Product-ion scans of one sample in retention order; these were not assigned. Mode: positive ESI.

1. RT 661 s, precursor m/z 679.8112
87.049(24);99.085(28);108.090(22);115.080(32);117.096(77);157.127(34);175.137(56);186.128(26);233.178(37);351.227(24);380.247(40);389.253(64);409.269(51);438.289(58);447.294(100);467.312(51);496.332(41);505.335(84);525.351(32);554.372(22);563.378(73);621.418(80)

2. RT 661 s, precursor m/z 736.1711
117.096(8);175.137(5);380.247(6);389.254(5);395.254(6);409.270(7);419.263(6);424.274(6);438.289(6);447.294(7);453.295(8);467.310(6);482.319(7);496.332(5);505.337(6);511.337(6);563.378(6);569.379(5);679.461(7);687.141(5);709.470(5);736.171(100)

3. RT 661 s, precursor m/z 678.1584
117.096(33);175.138(31);186.128(16);233.178(17);380.249(33);389.253(38);409.269(35);409.769(18);438.290(41);438.793(19);447.294(49);467.311(36);467.814(19);496.331(26);505.336(40);525.349(21);563.378(36);621.418(34);674.700(100);674.952(86);675.203(58);675.454(32)

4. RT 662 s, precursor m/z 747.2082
99.086(62);117.095(100);175.138(90);388.245(61);389.255(83);409.269(63);417.267(76);438.289(81);446.288(93);447.294(93);467.311(61);475.306(69);496.333(66);504.331(74);505.335(74);533.349(66);562.372(70);563.375(75);621.419(73);637.412(58);679.461(76);737.502(80)

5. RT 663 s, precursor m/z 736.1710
117.096(7);380.249(4);389.253(5);395.255(7);409.268(5);419.264(5);424.275(6);438.291(6);447.295(6);453.295(8);467.310(6);482.317(6);482.818(4);496.333(5);505.338(5);511.337(6);540.361(4);563.379(5);651.432(4);679.465(7);709.471(6);736.173(100)

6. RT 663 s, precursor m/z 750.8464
117.096(5);175.137(4);388.245(4);389.251(4);405.247(4);409.269(5);417.269(5);438.291(4);446.288(8);447.292(6);467.311(4);475.309(7);496.332(5);504.331(5);505.336(6);533.350(6);563.377(5);621.420(6);679.460(5);695.453(4);737.502(6);750.847(100)

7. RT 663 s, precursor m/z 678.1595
115.080(16);117.096(32);157.126(18);175.138(23);186.129(15);351.227(14);380.251(22);389.252(26);409.270(33);438.291(40);447.294(44);467.311(35);496.332(20);505.335(36);525.353(21);563.377(31);621.419(24);674.448(22);674.703(100);674.952(82);675.201(60);675.456(25)

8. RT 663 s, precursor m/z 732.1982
117.096(100);175.137(79);389.253(54);395.256(66);409.270(84);419.262(67);424.276(91);438.291(90);447.295(72);453.296(82);467.311(66);477.305(51);482.317(76);496.333(67);505.336(70);511.337(70);540.358(64);563.377(57);621.419(72);651.429(50);679.463(67);709.471(62)

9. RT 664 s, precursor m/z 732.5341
117.096(100);175.137(77);380.250(64);389.253(81);395.255(60);409.270(87);419.264(61);424.275(80);438.289(78);447.295(96);453.295(99);467.311(77);477.305(60);482.315(77);496.332(62);505.336(72);511.339(83);540.359(68);563.377(67);621.419(70);679.460(67);709.474(73)

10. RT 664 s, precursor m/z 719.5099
117.096(69);175.137(50);402.262(45);409.269(64);431.281(46);433.280(45);438.291(52);447.295(58);460.305(56);467.314(48);489.328(45);491.318(52);505.334(58);563.379(55);607.402(55);621.421(49);665.443(59);679.458(60);701.818(48);716.156(62);716.491(100);716.823(67)

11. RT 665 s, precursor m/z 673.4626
87.049(52);99.086(58);108.091(49);115.079(57);117.095(81);133.090(41);157.127(51);175.137(100);233.179(57);389.252(58);447.294(94);504.329(38);505.333(83);533.349(36);563.373(85);621.416(59);669.942(38);670.199(39);670.453(94);670.950(40);671.191(40);671.446(59)

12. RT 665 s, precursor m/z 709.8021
117.096(5);233.178(4);447.293(5);496.331(3);525.351(4);686.805(97);687.140(100);687.474(81);687.807(37);688.143(12);688.480(4);696.718(4);706.152(54);706.486(78);706.822(59);707.156(27);707.483(15);707.724(11);707.822(3);707.969(7);708.221(6)

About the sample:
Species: Mus musculus
Instrument: impact
Sample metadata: method: LC-MS C18 positive ESI, maXis Impact; infection phase: post; treatment: Trypanosoma cruzi infection (CL+Luc); health: Chagas disease (infected); extract: 50% methanol; material: feces; time: day 35 post-infection; latitude and longitude as deposited: 32.84 N, 117.26 W
Tags: Chagas, fecal, Trypanosoma cruzi
